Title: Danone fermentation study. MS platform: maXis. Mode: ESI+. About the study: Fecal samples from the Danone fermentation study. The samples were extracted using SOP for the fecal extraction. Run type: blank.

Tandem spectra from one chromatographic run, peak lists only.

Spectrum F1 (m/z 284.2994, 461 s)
(164.932 999) (264.865 945) (142.950 675) (256.896 513) (261.892 418) (113.080 364) (102.094 351) (98.983 337) (266.858 337) (86.056 311)

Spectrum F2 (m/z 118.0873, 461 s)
(118.087 999) (76.932 103) (96.937 55)

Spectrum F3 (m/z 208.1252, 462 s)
(165.113 999) (124.087 425) (148.084 415) (166.096 222) (167.103 123) (208.128 123) (190.098 68) (191.109 49) (125.073 42)

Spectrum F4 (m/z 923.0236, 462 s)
(923.012 999) (789.986 529) (247.931 281) (677.969 251) (565.953 174) (545.969 134) (433.937 108) (245.936 104) (321.931 99) (453.947 90)

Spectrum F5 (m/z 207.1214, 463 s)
(207.123 999) (165.115 395) (148.087 110) (166.113 101) (83.056 68) (84.042 61) (120.921 53) (132.018 41) (162.131 39) (149.077 32)

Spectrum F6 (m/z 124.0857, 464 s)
(124.086 999) (102.961 61) (115.964 37)

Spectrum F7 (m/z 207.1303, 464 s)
(165.114 999) (148.088 556) (166.100 241) (149.099 154) (124.089 115) (89.054 82) (150.125 41)

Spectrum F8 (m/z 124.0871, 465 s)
(124.086 999) (83.062 45)

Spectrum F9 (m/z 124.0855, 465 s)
(124.087 999) (115.966 119) (80.046 68) (116.944 38)

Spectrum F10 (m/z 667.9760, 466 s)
(117.092 999) (659.455 985) (175.131 828) (357.784 628) (215.141 585) (149.060 528) (227.087 528) (396.870 514) (164.930 500) (186.132 500)

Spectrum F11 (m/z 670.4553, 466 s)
(670.453 999) (186.126 146) (175.132 100) (273.182 75) (164.929 62) (273.204 60) (367.843 59) (667.791 57) (104.104 52) (523.693 52)

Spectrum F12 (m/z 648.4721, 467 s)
(337.106 999) (338.107 174) (175.133 126) (117.092 80) (146.113 62) (204.155 45) (365.132 41)

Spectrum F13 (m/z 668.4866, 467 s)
(117.093 999) (668.482 895) (244.165 556) (186.132 481) (115.076 443) (657.485 311) (365.135 292) (340.238 283) (215.142 254) (275.928 254)

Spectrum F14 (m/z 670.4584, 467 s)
(670.458 999) (117.091 100) (667.981 82) (668.470 82) (175.131 81) (215.148 74) (186.128 65) (81.031 56) (659.479 47) (661.462 46)

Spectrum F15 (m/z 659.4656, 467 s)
(186.123 999) (117.090 784) (215.145 246) (233.173 170) (81.029 134) (175.130 128) (244.169 120) (293.013 120) (365.131 120) (349.258 117)

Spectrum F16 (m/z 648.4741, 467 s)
(337.104 999) (338.109 182) (233.175 106) (175.133 84) (117.087 83) (204.152 47)

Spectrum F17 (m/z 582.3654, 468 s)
(582.369 999) (87.042 249) (580.402 177) (229.155 104) (579.880 102) (365.132 84) (203.129 79) (337.105 69) (579.112 69) (536.821 67)

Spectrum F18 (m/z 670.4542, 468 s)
(670.457 999) (667.979 143) (668.485 110) (117.090 86) (215.146 83) (186.122 64) (660.465 42) (233.166 38) (273.193 36) (175.131 33)

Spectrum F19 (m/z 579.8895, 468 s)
(87.045 999) (579.887 275) (200.122 253) (559.362 228) (577.405 162) (559.863 140) (204.135 125) (145.085 119) (164.924 112) (497.317 103)

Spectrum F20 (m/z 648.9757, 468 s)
(337.105 999) (338.109 328) (117.090 302) (175.135 226) (233.178 128) (291.218 116) (647.442 103) (337.034 60) (349.270 58) (101.095 56)

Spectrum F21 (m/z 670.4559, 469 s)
(670.455 999) (117.091 109) (667.983 74) (668.478 68) (186.123 65) (175.135 56) (244.162 29) (273.192 27) (291.227 26) (302.200 24)

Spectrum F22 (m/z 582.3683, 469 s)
(582.364 999) (87.044 357) (579.887 165) (457.287 68) (483.930 52) (534.253 51) (384.816 49) (81.039 48) (418.247 48) (516.558 48)

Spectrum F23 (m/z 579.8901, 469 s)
(87.044 999) (200.121 287) (81.030 284) (229.144 235) (579.886 212) (258.169 131) (262.912 118) (287.182 114) (128.954 108) (563.313 108)

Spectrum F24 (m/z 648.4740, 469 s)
(337.105 999) (117.090 166) (338.104 104) (175.134 70) (233.181 65) (137.108 61)

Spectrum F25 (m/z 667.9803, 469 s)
(667.984 999) (117.089 503) (164.932 436) (302.212 376) (337.105 338) (337.062 308) (505.332 308) (115.076 270) (215.136 270) (233.170 255)

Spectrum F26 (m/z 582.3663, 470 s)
(582.367 999) (87.045 360) (579.894 218) (580.394 118) (229.141 76) (345.226 49) (579.843 44) (117.090 42) (287.183 42) (233.171 41)

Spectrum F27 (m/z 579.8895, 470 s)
(87.044 999) (579.891 658) (514.707 264) (81.031 202) (177.119 197) (164.929 186) (287.687 186) (567.319 186) (258.169 181) (203.122 160)

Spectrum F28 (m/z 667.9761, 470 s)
(233.173 999) (667.977 657) (313.196 609) (175.135 599) (215.145 542) (302.204 504) (87.046 466) (117.089 409) (621.401 371) (659.981 342)

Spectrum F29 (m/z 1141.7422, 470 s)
(1141.748 999) (1137.779 123) (87.043 114) (1095.720 95) (1138.802 86) (1096.718 73) (319.218 69) (690.594 69) (212.915 67) (445.177 67)

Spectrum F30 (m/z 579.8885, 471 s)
(87.043 999) (579.892 679) (337.107 360) (164.927 328) (262.900 328) (204.121 312) (473.259 304) (287.691 256) (365.138 248) (175.958 232)

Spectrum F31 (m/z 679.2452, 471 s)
(365.137 999) (337.104 481) (338.112 244) (366.143 187) (677.392 70) (399.237 69) (240.899 64) (365.090 55) (331.248 54) (367.158 54)

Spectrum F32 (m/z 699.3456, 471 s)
(337.103 999) (338.115 224) (226.897 104) (129.094 101) (337.030 98) (155.105 95) (280.160 91) (164.931 82) (317.045 82) (424.806 79)

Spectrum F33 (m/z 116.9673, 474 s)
(74.936 999) (92.948 745) (116.970 698)

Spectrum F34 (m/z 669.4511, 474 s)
(669.448 999) (667.420 500) (563.341 452) (667.512 396) (659.470 358) (186.121 330) (317.076 330) (380.895 301) (87.039 264) (659.415 264)

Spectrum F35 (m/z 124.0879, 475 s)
(124.086 999) (123.094 240)

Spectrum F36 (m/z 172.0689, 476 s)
(130.060 999) (172.071 462) (131.067 52)

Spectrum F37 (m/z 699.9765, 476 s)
(337.106 999) (699.975 471) (338.107 250) (385.206 228) (311.323 207) (288.867 200) (349.955 200) (602.175 186) (384.819 178) (390.154 171)

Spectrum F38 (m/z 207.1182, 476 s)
(165.114 999) (148.085 451) (166.098 396) (166.070 114) (124.090 74) (124.072 60) (83.059 55) (190.097 45)

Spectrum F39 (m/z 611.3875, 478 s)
(611.391 999) (87.043 268) (609.411 230) (200.121 88) (588.896 86) (608.911 70) (145.088 47) (203.127 44) (604.349 43) (543.347 39)

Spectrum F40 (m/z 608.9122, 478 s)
(608.907 999) (87.043 460) (605.378 274) (258.162 261) (200.119 252) (81.030 239) (229.144 212) (588.384 168) (87.024 159) (337.118 150)

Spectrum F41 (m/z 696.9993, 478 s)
(697.000 999) (175.135 532) (186.126 452) (117.094 432) (337.102 403) (161.115 209) (233.174 204) (352.895 199) (99.081 184) (688.960 184)

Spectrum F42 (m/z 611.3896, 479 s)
(611.389 999) (609.413 231) (608.915 187) (87.044 146) (229.144 71) (81.031 56) (200.119 51) (588.391 46) (117.090 40) (261.176 36)

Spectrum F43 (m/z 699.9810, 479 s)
(699.974 999) (697.003 192) (244.170 105) (81.032 82) (186.126 78) (697.498 65) (87.044 62) (337.103 56) (688.989 55) (175.133 48)

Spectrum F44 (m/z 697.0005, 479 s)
(696.997 999) (117.093 680) (337.111 674) (186.128 457) (694.528 403) (215.150 385) (302.206 373) (686.024 289) (688.496 283) (244.161 265)

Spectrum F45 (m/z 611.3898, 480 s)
(611.392 999) (87.043 273) (608.910 201) (609.407 101) (203.131 60) (200.124 53) (261.167 53) (229.148 50) (287.182 37) (258.160 35)

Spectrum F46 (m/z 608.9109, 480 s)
(87.043 999) (608.908 506) (606.947 263) (101.099 238) (244.165 217) (588.376 213) (591.503 192) (229.142 180) (319.210 167) (145.096 155)

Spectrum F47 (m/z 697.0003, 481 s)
(696.993 999) (117.092 285) (302.207 245) (694.537 207) (215.147 179) (244.160 174) (175.133 154) (186.129 151) (291.214 134) (239.055 121)

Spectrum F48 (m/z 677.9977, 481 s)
(365.139 999) (117.090 474) (337.105 440) (366.142 369) (175.134 281) (338.103 164) (99.081 145) (173.120 140) (233.176 136) (87.043 133)

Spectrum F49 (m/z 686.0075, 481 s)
(117.090 999) (233.177 268) (337.106 268) (175.134 265) (81.031 221) (186.130 221) (331.229 196) (273.191 187) (291.215 162) (99.080 152)

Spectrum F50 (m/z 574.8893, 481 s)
(574.893 999) (571.907 315) (551.123 300) (573.362 269) (337.121 261) (216.174 254) (142.947 238) (511.013 215) (563.404 215) (492.191 207)

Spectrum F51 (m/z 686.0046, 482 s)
(117.091 999) (175.130 332) (186.127 315) (233.173 236) (273.187 236) (215.136 173) (452.962 163) (389.253 146) (427.979 143) (447.305 136)

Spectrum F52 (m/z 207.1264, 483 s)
(207.123 999) (165.112 305) (148.088 258) (124.086 98) (166.102 86) (83.061 66) (127.919 55) (149.076 36) (191.001 35)

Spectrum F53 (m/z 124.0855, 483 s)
(124.086 999) (115.966 82) (116.970 63) (119.961 39) (83.059 36)

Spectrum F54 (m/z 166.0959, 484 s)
(166.097 999) (124.089 512) (125.875 57) (125.071 48)

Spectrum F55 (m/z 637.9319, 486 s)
(87.042 999) (637.927 749) (635.154 738) (617.407 673) (636.152 576) (634.166 554) (255.221 391) (510.572 380) (81.034 358) (457.359 347)

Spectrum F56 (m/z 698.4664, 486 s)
(698.470 999) (696.486 493) (337.119 402) (285.156 312) (337.094 312) (87.047 298) (599.023 291) (447.331 284) (695.985 250) (416.817 243)

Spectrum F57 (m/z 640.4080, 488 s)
(640.413 999) (637.934 200) (87.044 143) (638.434 92) (81.031 52) (229.139 39) (203.128 37) (200.123 34) (578.166 29) (617.903 25)

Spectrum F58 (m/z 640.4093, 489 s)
(640.409 999) (87.044 388) (637.936 195) (638.433 178) (229.142 99) (200.122 90) (617.914 58) (457.285 36) (145.083 26) (169.081 26)

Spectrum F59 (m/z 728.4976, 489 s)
(728.498 999) (726.022 135) (726.517 128) (175.130 100) (724.598 89) (215.143 70) (87.043 66) (117.087 66) (484.346 51) (337.099 48)

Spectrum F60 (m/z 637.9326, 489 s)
(637.932 999) (87.044 490) (203.127 235) (145.085 170) (200.124 145) (261.173 145) (117.090 141) (617.912 120) (635.457 115) (229.142 111)
